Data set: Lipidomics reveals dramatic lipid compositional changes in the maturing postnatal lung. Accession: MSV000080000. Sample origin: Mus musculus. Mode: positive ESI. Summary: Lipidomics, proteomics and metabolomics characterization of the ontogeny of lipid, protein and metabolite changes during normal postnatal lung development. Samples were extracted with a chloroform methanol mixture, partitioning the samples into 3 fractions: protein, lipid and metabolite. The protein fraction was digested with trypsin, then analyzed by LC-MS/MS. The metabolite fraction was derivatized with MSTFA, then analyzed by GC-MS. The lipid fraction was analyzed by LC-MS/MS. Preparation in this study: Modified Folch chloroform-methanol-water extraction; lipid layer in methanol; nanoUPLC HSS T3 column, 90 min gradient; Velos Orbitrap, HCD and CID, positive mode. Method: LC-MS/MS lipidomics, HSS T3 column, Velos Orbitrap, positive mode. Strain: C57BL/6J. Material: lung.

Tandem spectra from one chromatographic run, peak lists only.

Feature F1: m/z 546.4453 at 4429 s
- 128.055/5
- 142.074/5
- 156.168/10
- 157.015/4
- 197.111/5
- 210.161/7
- 388.103/4
- 416.511/4
- 447.320/100
- 484.328/5
- 486.517/5
- 488.422/12
- 501.353/5
- 511.406/7
- 512.505/5
- 520.721/4
- 528.395/59
- 529.368/94

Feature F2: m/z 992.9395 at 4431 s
- 577.471/15
- 578.543/39
- 579.558/36
- 605.541/23
- 606.539/64
- 607.583/54
- 635.654/8
- 663.561/8
- 689.647/13
- 690.635/60
- 691.680/100
- 692.633/55
- 693.676/83
- 717.813/8
- 718.760/40
- 719.692/59
- 975.135/6
- 975.916/17

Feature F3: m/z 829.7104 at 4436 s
- 184.002/100
- 573.613/13
- 811.676/28

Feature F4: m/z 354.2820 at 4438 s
- 103.072/100
- 175.075/67
- 336.342/7
- 337.216/33

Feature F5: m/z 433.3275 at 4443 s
- 85.058/39
- 127.063/71
- 141.089/55
- 148.941/19
- 167.065/4
- 208.844/5
- 210.966/5
- 239.205/9
- 275.120/85
- 289.073/100
- 293.142/28
- 307.219/31
- 318.842/9
- 320.862/57
- 322.864/43
- 373.267/4
- 415.283/35
- 416.252/12

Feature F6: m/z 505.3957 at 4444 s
- 125.128/4
- 263.143/6
- 282.991/9
- 311.096/8
- 364.374/5
- 417.297/7
- 429.299/6
- 443.293/6
- 445.324/24
- 447.238/9
- 448.394/7
- 459.328/8
- 463.244/8
- 469.369/13
- 470.188/5
- 487.468/100
- 488.457/40
- 489.210/12

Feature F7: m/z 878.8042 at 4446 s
- 576.559/6
- 577.545/87
- 578.534/27
- 579.537/81
- 580.546/8
- 581.579/4
- 603.561/5
- 604.580/20
- 605.587/100
- 861.790/15

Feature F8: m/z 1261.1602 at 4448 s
- 363.228/7
- 599.597/9
- 627.437/9
- 803.760/10
- 858.970/8
- 918.150/9
- 980.032/9
- 1007.542/10
- 1067.845/13
- 1174.355/12
- 1179.994/7
- 1204.657/12
- 1226.345/25
- 1227.333/10
- 1231.955/9
- 1244.205/100
- 1245.043/35
- 1245.969/16

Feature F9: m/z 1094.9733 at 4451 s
- 522.664/4
- 537.497/8
- 599.623/7
- 625.645/7
- 771.890/4
- 773.836/23
- 797.791/18
- 799.825/21
- 823.885/5
- 1036.118/4
- 1051.030/4
- 1059.016/6
- 1060.061/11
- 1077.062/27
- 1078.008/100
- 1079.798/4

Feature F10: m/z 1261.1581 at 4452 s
- 409.433/8
- 509.042/4
- 625.524/5
- 683.710/6
- 733.845/4
- 900.692/6
- 1022.107/7
- 1090.473/5
- 1119.539/4
- 1146.035/6
- 1172.373/4
- 1175.198/5
- 1201.254/4
- 1204.471/5
- 1207.328/5
- 1243.188/100
- 1244.118/15

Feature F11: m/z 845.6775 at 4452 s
- 183.949/100
- 184.935/17
- 547.448/5
- 548.486/9
- 574.561/6
- 600.388/5
- 827.749/17
- 828.692/27

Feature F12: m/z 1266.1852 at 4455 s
- 340.335/4
- 424.356/5
- 530.917/4
- 615.616/7
- 653.656/4
- 656.233/5
- 695.203/6
- 824.992/4
- 851.066/5
- 987.035/4
- 1093.009/9
- 1139.335/4
- 1169.328/4
- 1205.735/4
- 1207.231/6
- 1248.244/26
- 1249.230/100
- 1250.176/9
